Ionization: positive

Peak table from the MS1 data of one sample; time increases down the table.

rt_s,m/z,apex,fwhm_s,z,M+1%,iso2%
250,588.127,3.0e1,5,-,-,-
250,593.112,3.0e1,3,-,-,-
250,610.260,2.5e1,7,-,-,-
250,603.107,2.4e1,4,-,-,-
251,155.067,1.3e1,3,-,-,-
252,100.508,1.4e1,7,-,-,-
252,158.006,1.3e1,4,-,-,-
252,159.098,6.4e1,4,-,-,-
252,181.046,5.1e1,3,-,-,-
252,611.162,3.5e1,7,-,-,-
252,375.114,2.0e1,4,-,-,-
252,111.980,1.1e1,6,-,-,-
253,115.968,1.5e1,7,-,-,-
253,110.014,1.1e1,6,-,-,-
254,141.958,3.6e1,10,-,-,-
254,598.160,2.6e1,4,-,-,-
254,177.048,1.3e1,3,-,-,-
255,612.182,1.9e1,3,-,-,-
256,186.954,3.6e1,6,-,-,-
256,157.998,1.1e1,4,-,-,-
257,1245.227,2.8e1,2,-,-,-
258,1211.305,2.8e1,3,-,-,-
258,945.172,1.4e1,3,-,-,-
258,536.227,2.4e1,4,-,-,-
258,435.214,1.5e1,4,-,-,-
259,141.958,4.8e1,4,-,-,-
259,611.149,2.6e1,5,-,-,-
259,279.174,2.4e1,5,-,-,-
260,338.083,1.9e1,3,-,-,-
260,186.952,2.9e1,9,-,-,-
261,112.017,1.4e1,4,-,-,-
263,154.991,1.4e1,7,-,-,-
263,197.078,5.8e1,3,-,-,-
263,105.032,4.5e1,3,-,-,-
263,406.053,3.1e1,3,-,-,-
263,611.160,3.0e1,9,-,-,-
264,566.148,5.3e1,5,-,-,-
264,755.176,3.5e1,3,-,-,-
264,761.168,2.2e1,3,-,-,-
264,337.052,3.3e1,4,-,-,-
265,657.177,1.8e1,3,-,-,-
265,843.106,1.7e1,3,-,-,-
265,1412.328,1.3e1,3,-,-,-
265,809.190,5.7e1,4,-,-,-
265,841.117,4.7e1,4,-,-,-
265,1303.234,2.8e1,3,-,-,-
266,793.158,1.2e1,3,-,-,-
266,112.012,1.8e1,4,-,-,-
266,177.054,1.6e1,4,-,-,-
267,545.183,1.2e1,4,-,-,-
268,339.065,1.8e1,4,-,-,-
268,202.090,1.6e1,4,-,-,-
269,579.170,5.1e1,5,1,24,-
269,186.957,4.1e1,13,-,-,-
269,128.952,5.3e1,18,-,-,-
269,496.219,3.4e1,3,-,-,-
269,736.737,2.2e1,4,-,-,-
270,593.149,2.3e1,6,-,-,-
270,112.015,1.6e1,6,-,-,-
270,115.962,1.5e1,8,-,-,-
271,801.219,4.9e1,3,-,-,-
271,772.192,2.4e1,4,-,-,-
271,112.958,1.6e1,3,-,-,-
271,171.992,1.1e1,5,-,-,-
271,653.129,5.1e1,4,-,-,-
272,593.135,2.7e1,6,-,-,-
272,279.164,5.3e1,4,-,-,-
272,715.128,4.2e1,4,-,-,-
272,682.134,2.8e1,4,-,-,-
272,777.056,1.4e1,4,-,-,-
273,141.957,3.8e1,3,-,-,-
273,611.138,2.5e1,5,-,-,-
273,159.964,1.2e1,12,-,-,-
274,113.964,6.3e1,30,-,-,-
274,423.120,3.2e1,3,-,-,-
274,158.002,1.4e1,6,-,-,-
275,565.154,2.4e1,6,-,-,-
275,100.508,1.4e1,6,-,-,-
276,145.928,1.3e1,9,-,-,-
277,111.977,1.6e1,5,-,-,-
278,342.215,2.5e1,4,-,-,-
278,112.013,1.8e1,12,-,-,-
278,154.985,1.4e1,5,-,-,-
279,370.240,2.8e1,4,-,-,-
279,437.984,2.7e1,3,-,-,-
279,112.954,1.5e1,4,-,-,-
279,543.179,5.0e1,4,-,-,-
279,193.087,4.6e1,4,-,-,-
280,358.139,6.6e1,4,-,-,-
280,539.224,2.9e1,3,-,-,-
280,521.187,2.3e1,3,-,-,-
280,342.125,2.2e1,4,-,-,-
280,156.969,1.4e1,7,-,-,-
281,141.959,4.1e1,24,-,-,-
281,625.173,1.4e1,8,-,-,-
281,577.152,4.3e1,9,-,-,-
281,759.210,2.7e1,4,-,-,-
282,165.054,5.4e1,3,-,-,-
282,114.966,1.5e1,8,-,-,-
283,595.161,6.9e1,3,-,-,-
